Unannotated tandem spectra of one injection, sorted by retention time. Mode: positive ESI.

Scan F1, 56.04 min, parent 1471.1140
ProductMz    abundance
124.9999     0.045
184.0731     1.000
185.0767     0.233
186.0774     0.156

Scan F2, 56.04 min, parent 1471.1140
ProductMz    abundance
720.8422     0.210
721.6783     0.661
722.7317     1.000
723.6536     0.507
724.7460     0.186
737.6614     0.123
746.5696     0.152
747.7435     0.605
748.7216     0.695
749.6932     0.678
750.7307     0.332
761.7340     0.159
763.7601     0.140
931.7477     0.109

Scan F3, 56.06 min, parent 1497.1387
ProductMz    abundance
184.0730     1.000
185.0767     0.203
186.0777     0.110
198.0888     0.043

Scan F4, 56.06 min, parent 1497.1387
ProductMz    abundance
720.6581     0.185
721.6020     0.376
722.7229     0.251
746.7000     0.284
747.6801     0.854
748.6639     1.000
749.7159     0.881
750.6407     0.288
762.7393     0.219
763.7697     0.181
775.6836     0.225
776.7646     0.213
1136.6064    0.209
1137.6816    0.212

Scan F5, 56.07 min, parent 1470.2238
ProductMz    abundance
124.9999     0.080
184.0731     1.000
185.0767     0.203
186.0775     0.102

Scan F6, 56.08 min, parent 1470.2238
ProductMz    abundance
720.7839     0.338
721.6901     0.824
722.6587     0.714
723.7457     0.289
735.7145     0.192
736.7587     0.135
746.7023     0.282
747.7333     0.654
748.6955     1.000
749.7240     0.529
762.8069     0.124
931.8590     0.123
932.8512     0.098
1410.2152    0.114

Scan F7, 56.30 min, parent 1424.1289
ProductMz    abundance
570.2877     0.095
602.6508     0.139
614.9829     0.077
704.8097     0.165
717.8531     1.000
720.6017     0.278
721.6953     0.499
903.8833     0.111
925.1932     0.312
1127.4481    0.117
1171.9913    0.271
1381.1654    0.256
1405.0790    0.692

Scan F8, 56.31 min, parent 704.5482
ProductMz    abundance
184.0730     0.543
313.2736     0.082
314.2771     0.125
315.2798     0.077
339.2891     0.551
340.2925     1.000
341.2957     0.651
364.2611     0.099
365.2642     0.166
366.2669     0.086

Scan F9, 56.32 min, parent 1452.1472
ProductMz    abundance
706.6256     0.300
718.7063     0.108
720.6860     1.000
721.4152     0.064
732.6473     0.611
734.7744     0.131
745.6775     0.061
746.6229     0.889
747.7431     0.163
776.4639     0.086
889.6388     0.059
903.8043     0.080
915.6947     0.096
1393.3575    0.104

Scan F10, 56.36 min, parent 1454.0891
ProductMz    abundance
706.6372     0.350
707.7319     0.330
720.7264     1.000
721.7402     0.636
722.8344     0.095
732.6829     0.306
733.6425     0.265
746.7449     0.276
747.6220     0.398
748.6576     0.175
761.6925     0.268
903.7871     0.099
904.9741     0.098
1394.3127    0.116

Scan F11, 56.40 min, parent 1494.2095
ProductMz    abundance
746.6584     0.918
747.6390     1.000
748.6335     0.208
760.6229     0.150
761.6185     0.165
929.6587     0.064
930.6761     0.100
1434.1880    0.050

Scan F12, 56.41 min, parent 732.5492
ProductMz    abundance
183.9937     0.905
591.5973     1.000

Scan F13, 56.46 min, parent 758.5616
ProductMz    abundance
184.1284     0.323
294.2974     1.000
295.3055     0.145
604.7322     0.042
617.6813     0.518
699.6191     0.112

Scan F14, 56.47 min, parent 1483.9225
ProductMz    abundance
124.9999     0.059
184.0730     1.000
185.0763     0.116
186.0769     0.076
505.2042     0.051
1298.5903    0.186

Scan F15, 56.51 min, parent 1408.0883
ProductMz    abundance
339.2690     0.245
340.3563     0.189
364.2867     0.413
365.3353     0.387
562.5475     0.236
564.6424     0.186
702.5114     0.308
703.6646     1.000
704.7944     0.938
705.6555     0.916
706.6226     0.292
926.8784     0.324
928.0452     0.446
928.8842     0.480

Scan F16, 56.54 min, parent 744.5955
ProductMz    abundance
183.9750     1.000
185.0318     0.088
502.3767     0.176
589.1812     0.086

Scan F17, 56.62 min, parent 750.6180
ProductMz    abundance
120.9662     0.050
124.9999     0.067
184.0732     1.000
185.0768     0.426
186.0775     0.454
187.0810     0.103

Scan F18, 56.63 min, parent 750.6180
ProductMz    abundance
184.0181     1.000
185.0339     0.650
186.1226     0.479
187.1586     0.086
364.3033     0.146
387.3624     0.124
390.3074     0.168
412.2902     0.108
413.2702     0.073
441.3758     0.073
486.3877     0.096
609.6150     0.095
707.6196     0.771
708.7061     0.137

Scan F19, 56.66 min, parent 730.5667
ProductMz    abundance
184.0730     0.308
339.2890     0.646
340.2925     1.000
341.2956     0.599
390.2767     0.106
391.2803     0.169
392.2832     0.114

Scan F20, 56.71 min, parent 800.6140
ProductMz    abundance
166.1299     0.047
184.0542     1.000
637.6788     0.053
659.5881     0.067
757.6431     0.300
770.1875     0.041

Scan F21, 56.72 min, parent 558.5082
ProductMz    abundance
100.6686     1.000
474.2354     0.422

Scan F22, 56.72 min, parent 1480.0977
ProductMz    abundance
720.6281     0.221
732.7406     0.488
733.6053     0.331
734.7235     0.272
745.2865     0.063
746.6517     1.000
747.6432     0.764
748.7062     0.191
760.6946     0.401
761.6491     0.091
916.8170     0.061
930.8628     0.108
1420.3013    0.094
1421.2806    0.065

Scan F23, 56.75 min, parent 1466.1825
ProductMz    abundance
718.6250     0.061
719.7658     0.089
720.6620     0.874
734.6821     0.151
746.6201     1.000
747.6613     0.098
760.6999     0.155
903.7432     0.078
929.6869     0.069
1407.3136    0.059

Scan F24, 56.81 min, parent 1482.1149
ProductMz    abundance
720.7649     0.365
721.6854     0.351
734.6974     0.693
735.6492     0.552
736.7932     0.188
746.7170     0.657
747.6688     1.000
748.7261     0.212
749.7377     0.157
760.7158     0.281
761.7091     0.329
762.7512     0.094
944.7891     0.119
1422.3400    0.164

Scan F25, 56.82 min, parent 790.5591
ProductMz    abundance
184.0933     0.337
343.2310     0.168
345.1003     0.146
404.3114     0.268
406.4067     0.132
490.5376     0.118
603.6305     0.147
605.6697     0.811
610.7050     0.128
649.6950     0.129
667.6710     0.385
747.5797     0.895
748.6033     0.180
790.5505     1.000

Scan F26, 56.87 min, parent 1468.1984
ProductMz    abundance
720.6757     0.638
721.6188     0.835
722.6978     0.164
734.6382     0.146
735.6716     0.180
746.6228     0.726
747.6301     1.000
748.7438     0.233
760.7092     0.150
761.7820     0.162
903.7063     0.081
904.7933     0.126
929.7847     0.088
1408.3716    0.116

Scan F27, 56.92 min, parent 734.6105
ProductMz    abundance
294.2703     0.876
296.3510     0.048
448.3525     0.043
734.6018     1.000

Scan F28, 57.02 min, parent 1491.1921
ProductMz    abundance
718.6211     0.215
720.6251     0.274
721.6970     0.065
744.6249     0.671
745.7449     0.170
746.6575     1.000
747.7197     0.243
758.6462     0.142
760.7657     0.113
770.6929     0.208
772.6537     0.292
773.6943     0.101
927.7234     0.072
1431.2313    0.106

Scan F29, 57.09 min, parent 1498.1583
ProductMz    abundance
735.1732     0.325
746.6797     0.255
747.6472     0.284
748.7062     0.936
749.7219     1.000
750.8004     0.276
752.0056     0.095
763.6118     0.285
764.8785     0.203
776.7870     0.080
919.0367     0.080
933.8816     0.214
1231.7501    0.490
1498.1487    0.204

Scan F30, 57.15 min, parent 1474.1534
ProductMz    abundance
580.6893     0.121
605.8128     0.079
629.5866     0.147
630.7764     0.153
631.5784     0.119
721.9545     0.204
728.5556     0.120
742.9868     0.072
745.6117     0.163
746.7892     1.000
753.6794     0.209
770.6879     0.068
772.7524     0.494
774.5826     0.103

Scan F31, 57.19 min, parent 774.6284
ProductMz    abundance
184.0344     1.000
185.0259     0.282
186.0519     0.119
731.5586     0.209

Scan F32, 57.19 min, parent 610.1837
ProductMz    abundance
149.0449     0.170
221.0844     0.290
239.0950     0.119
266.9994     0.044
281.0511     0.156
285.0097     0.277
299.0617     0.181
344.9769     0.049
355.0702     1.000
400.9846     0.115
415.0368     0.102
418.9954     0.061

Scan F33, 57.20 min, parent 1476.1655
ProductMz    abundance
724.6179     0.161
732.6064     0.192
744.6668     0.236
746.6761     0.904
747.7633     1.000
748.7070     0.521
758.7100     0.479
770.6287     0.157
771.6542     0.151
772.6322     0.307
773.6427     0.187
774.7011     0.260
798.7024     0.153
1018.7914    0.162

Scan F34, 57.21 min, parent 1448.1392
ProductMz    abundance
392.2842     0.309
563.6082     0.133
579.6228     1.000
604.4880     0.166
678.5322     0.129
714.7368     0.106
720.4645     0.105
728.5698     0.226
927.8801     0.189
968.8409     0.329
971.0621     0.203
1058.3901    0.112
1079.6552    0.202
1122.5210    0.202

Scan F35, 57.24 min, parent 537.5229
ProductMz    abundance
99.1046      0.052
123.1542     0.076
127.1720     0.105
193.2206     0.058
221.2480     0.067
225.2816     0.314
239.1978     0.143
263.2205     0.208
281.2552     1.000
297.3248     0.209
397.7447     0.052

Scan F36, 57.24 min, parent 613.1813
ProductMz    abundance
149.0447     0.343
221.0840     0.388
222.0844     0.232
223.0802     0.189
285.0091     0.232
286.0099     0.240
287.0064     0.262
300.0621     0.152
355.0699     0.413
356.0703     0.800
357.0672     1.000
358.0676     0.959
403.9820     0.166
418.0349     0.155

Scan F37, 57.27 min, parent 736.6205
ProductMz    abundance
184.0731     1.000
185.0767     0.257
186.0774     0.103

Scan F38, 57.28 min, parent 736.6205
ProductMz    abundance
184.1068     0.313
185.0858     0.295
186.1933     0.094
295.3114     0.090
312.3798     0.059
589.6077     0.141
590.7065     0.633
591.5160     0.062
611.5822     0.075
612.6506     1.000
613.7231     0.133
728.5215     0.071

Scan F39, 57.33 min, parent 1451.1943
ProductMz    abundance
482.5200     0.200
580.3487     0.235
694.0371     0.213
706.6912     0.274
719.6933     0.267
720.6140     0.993
730.8710     0.314
732.0728     0.296
732.7343     0.831
734.6976     1.000
746.7476     0.767
760.4908     0.562
915.7052     0.151
931.5038     0.228

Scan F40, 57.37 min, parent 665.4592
ProductMz    abundance
439.2029     0.048
440.2054     0.168
441.2101     0.177
495.2647     0.124
496.2692     0.715
497.2724     1.000
552.3301     0.190
553.3344     0.568
609.3946     0.112

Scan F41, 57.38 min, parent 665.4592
ProductMz    abundance
525.0639     0.081
552.5485     0.106
553.3963     0.472
608.5893     0.292
609.5312     1.000
611.5211     0.097
647.8522     0.150
653.3018     0.055

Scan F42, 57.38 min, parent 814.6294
ProductMz    abundance
184.1344     1.000
184.9762     0.082
394.1518     0.075
550.3154     0.107
620.8541     0.047
691.4988     0.086
767.3446     0.041
794.5637     0.148

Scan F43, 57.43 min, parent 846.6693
ProductMz    abundance
184.0051     0.433
640.0535     0.041
705.6453     0.257
723.6036     0.050
786.7650     0.197
787.6847     1.000
815.6761     0.044

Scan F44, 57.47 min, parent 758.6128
ProductMz    abundance
184.0189     1.000
198.0670     0.116
294.3309     0.159
448.2357     0.049
635.5492     0.073
660.6110     0.060
699.4867     0.114

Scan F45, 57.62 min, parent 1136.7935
ProductMz    abundance
219.9934     0.131
333.2684     0.169
498.2687     0.487
610.5790     0.352
630.6887     0.338
689.0172     0.143
728.9032     0.150
772.6432     0.165
788.8411     0.249
975.1375     0.235
1016.3990    0.146
1093.9703    0.165
1118.9319    1.000
1119.5710    0.224

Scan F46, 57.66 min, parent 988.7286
ProductMz    abundance
450.1476     0.158
502.6116     0.079
628.8705     0.190
646.5996     0.101
705.2296     0.055
754.5376     0.092
836.4017     0.121
853.0042     0.051
888.9979     0.077
915.1831     0.175
944.1599     0.048
969.7716     0.227
970.7987     1.000
971.6987     0.057

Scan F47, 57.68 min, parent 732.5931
ProductMz    abundance
183.9980     1.000
296.3586     0.180
357.8785     0.060
458.3190     0.134
464.2923     0.078
543.7818     0.179
577.8593     0.041
587.5826     0.098
591.5958     0.125
609.6669     0.649
610.3710     0.112
676.3540     0.051
729.6680     0.051

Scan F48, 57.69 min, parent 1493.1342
ProductMz    abundance
184.0730     1.000
605.5482     0.167
606.5513     0.121

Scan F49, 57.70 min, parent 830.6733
ProductMz    abundance
155.8413     0.314
183.9799     0.306
256.8823     0.170
416.3201     0.196
489.3681     0.162
491.2870     1.000
492.2415     0.987
548.4581     0.200
650.8114     0.667
726.3052     0.192
755.6041     0.174
771.7434     0.547
812.8997     0.473

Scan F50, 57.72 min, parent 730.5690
ProductMz    abundance
97.1012      0.045
184.0731     1.000
337.2735     0.118
338.2768     0.177
339.2806     0.157
340.2911     0.085
341.2965     0.044
365.3075     0.044
366.3099     0.073

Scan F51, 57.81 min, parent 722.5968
ProductMz    abundance
184.1000     0.767
295.2348     0.329
327.1712     0.250
345.2664     0.260
401.3650     0.366
403.2107     0.267
441.3580     0.142
457.3142     0.235
471.2634     0.153
577.6770     0.441
598.6340     0.633
599.5759     1.000
646.5897     0.257
679.6805     0.464

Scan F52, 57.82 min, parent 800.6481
ProductMz    abundance
184.0541     1.000
184.9790     0.218
186.0532     0.146
475.5353     0.041
490.3671     0.132
536.6454     0.054
603.5555     0.129
722.1641     0.055
746.7700     0.044
757.3562     0.189
783.1776     0.171
785.3086     0.113

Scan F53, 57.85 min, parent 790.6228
ProductMz    abundance
184.0045     1.000
184.9952     0.278
185.9631     0.108
605.6238     0.043

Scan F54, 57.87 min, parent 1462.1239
ProductMz    abundance
378.2686     0.127
392.3993     0.041
605.6204     1.000
690.6107     0.043
716.6416     0.271
718.6696     0.166
744.8488     0.042
746.5085     0.644
982.8977     0.134

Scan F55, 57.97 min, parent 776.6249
ProductMz    abundance
120.9663     0.041
164.0085     0.053
184.0730     1.000
185.0769     0.235
186.0774     0.236
187.0810     0.047

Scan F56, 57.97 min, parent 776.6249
ProductMz    abundance
183.9908     0.431
185.0435     0.078
186.0091     0.078
392.2783     0.307
414.3951     0.055
483.3261     0.053
591.6403     0.252
635.6179     0.122
733.5259     1.000
734.7562     0.071
758.7465     0.055

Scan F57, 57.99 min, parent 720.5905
ProductMz    abundance
184.1199     1.000
185.0986     0.134

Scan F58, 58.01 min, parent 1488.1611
ProductMz    abundance
184.0730     1.000
509.4137     0.065
595.6722     0.074
763.9894     0.068
866.5692     0.064
978.0706     0.063
1051.3964    0.073
1110.0568    0.084
1214.2616    0.071
1227.6093    0.065
1268.5126    0.119
1297.1764    0.131
1304.4099    0.069
1320.7278    0.088

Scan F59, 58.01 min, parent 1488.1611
ProductMz    abundance
605.5915     0.283
631.7356     1.000
692.5859     0.220
716.6356     0.477
718.7023     0.517
732.6949     0.239
742.7156     0.559
744.5530     0.695
746.6629     0.241
768.7223     0.563
770.6880     0.735
772.5944     0.655
1008.8469    0.300
1429.1948    0.220

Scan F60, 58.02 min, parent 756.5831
ProductMz    abundance
95.0855      0.054
146.9816     0.161
184.0730     1.000
363.2893     0.385
364.2924     0.654
365.2955     0.421
366.3080     0.065
391.3193     0.147
392.3237     0.271
393.3263     0.233
551.5400     0.199
615.5656     0.080
697.5137     0.581
756.5870     0.191

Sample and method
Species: Homo sapiens
Instrument: LTQ Orbitrap Velos
Material: cultured lung cells, lipid extract
Extract: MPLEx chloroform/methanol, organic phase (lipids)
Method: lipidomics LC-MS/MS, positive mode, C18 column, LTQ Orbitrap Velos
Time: 36 h
Treatment: mock infection
Strain: Calu-3
Data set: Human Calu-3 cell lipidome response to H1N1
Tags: omics, lipidomics, H7N9
